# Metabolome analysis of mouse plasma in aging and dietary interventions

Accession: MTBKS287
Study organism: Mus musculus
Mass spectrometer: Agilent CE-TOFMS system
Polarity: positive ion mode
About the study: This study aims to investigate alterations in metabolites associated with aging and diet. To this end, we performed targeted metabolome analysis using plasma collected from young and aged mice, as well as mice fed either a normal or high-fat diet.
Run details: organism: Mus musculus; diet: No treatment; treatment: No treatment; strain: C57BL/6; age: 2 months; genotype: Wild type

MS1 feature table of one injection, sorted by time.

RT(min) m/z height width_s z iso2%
33.03 93.053 3.2e3 9 - -
33.03 67.323 2.6e3 5 - -
33.05 66.427 5.8e3 8 - -
33.05 101.009 3.0e3 161 - -
33.07 66.483 5.2e3 5 - -
33.07 487.358 2.9e3 78 - -
33.07 385.297 2.4e3 17 - -
33.10 87.081 2.6e3 26 - -
33.12 97.170 3.6e3 8 - -
33.13 93.051 3.5e3 7 - -
33.13 67.365 2.4e3 7 - -
33.14 65.981 9.0e3 7 - -
33.14 66.028 8.3e3 5 - -
33.14 107.072 3.3e3 15 - -
33.15 355.287 5.4e3 5 - -
33.15 182.033 2.9e3 3 - -
33.17 83.149 2.4e3 19 - -
33.18 311.254 4.5e3 9 - -
33.21 107.069 3.2e3 8 - -
33.22 93.053 3.3e3 4 - -
33.24 297.238 2.6e3 6 - -
33.27 116.986 4.1e3 6 - -
33.28 51.106 2.2e3 17 - -
33.29 97.172 4.8e3 21 - -
33.29 67.247 2.8e3 4 - -
33.30 385.290 2.6e3 29 - -
33.32 311.260 4.6e3 9 - -
33.33 66.258 7.7e3 4 - -
33.34 66.521 5.4e3 7 - -
33.35 87.083 2.4e3 5 - -
33.37 66.493 5.1e3 7 - -
33.37 162.995 4.1e3 21 - -
33.38 68.020 4.2e3 18 - -
33.38 135.028 4.0e3 33 - -
33.39 165.015 2.7e3 13 - -
33.40 65.921 9.8e3 5 - -
33.41 421.354 2.6e3 694 - -
33.41 68.068 2.5e3 11 - -
33.42 68.016 4.2e3 14 - -
33.42 97.211 2.4e3 6 - -
33.42 385.298 2.2e3 8 - -
33.43 107.072 3.3e3 6 - -
33.44 165.009 2.8e3 5 - -
33.45 425.219 7.1e3 52 - -
33.45 151.094 4.8e3 35 - -
33.45 66.578 4.6e3 5 - -
33.48 182.033 3.0e3 28 - -
33.48 385.291 2.5e3 7 - -
33.49 68.997 5.8e3 69 - -
33.49 297.245 2.7e3 23 - -
33.50 101.009 3.0e3 7 - -
33.51 66.028 8.6e3 5 - -
33.51 164.985 2.3e3 13 - -
33.54 101.014 2.8e3 9 - -
33.55 107.072 3.3e3 5 - -
33.55 165.008 2.4e3 12 - -
33.57 116.997 5.0e3 18 - -
33.57 67.361 2.5e3 5 - -
33.58 65.790 1.2e4 5 - -
33.58 65.865 1.1e4 5 - -
33.59 135.028 3.5e3 3 - -
33.59 487.366 2.7e3 5 - -
33.60 66.907 3.3e3 7 - -
33.63 65.991 8.7e3 9 - -
33.63 66.747 3.6e3 7 - -
33.63 64.020 2.2e3 9 - -
33.64 55.037 9.5e3 17 - -
33.64 67.200 3.1e3 9 - -
33.65 68.022 3.7e3 7 - -
33.67 66.455 5.2e3 4 - -
33.67 385.291 2.4e3 9 - -
33.74 101.030 2.4e3 12 - -
33.75 66.474 5.2e3 5 - -
33.77 65.864 1.0e4 5 - -
33.77 163.001 3.0e3 7 - -
33.77 195.033 2.7e3 14 - -
33.77 63.045 2.7e3 23 - -
33.77 64.980 2.5e3 4 - -
33.78 62.044 1.2e4 13 - -
33.78 195.134 6.4e3 21 - -
33.78 66.658 4.1e3 4 - -
33.80 107.072 3.1e3 8 - -
33.81 355.281 6.4e3 83 - -
33.81 67.469 2.3e3 8 - -
33.82 66.182 1.2e4 6 - -
33.82 65.940 9.0e3 3 - -
33.82 122.072 3.0e3 14 - -
33.83 66.253 7.3e3 3 - -
33.83 161.054 4.8e3 12 - -
33.87 487.358 3.0e3 44 - -
33.88 177.018 2.8e3 16 - -
33.89 179.037 3.1e3 18 - -
33.89 101.010 2.3e3 14 - -
33.92 311.254 5.3e3 31 - -
33.94 66.160 1.3e4 16 - -
33.94 66.917 3.2e3 4 - -
33.95 68.018 3.7e3 13 - -
33.97 67.021 3.2e3 5 - -
33.98 66.019 8.4e3 7 - -
33.98 385.291 2.8e3 18 - -
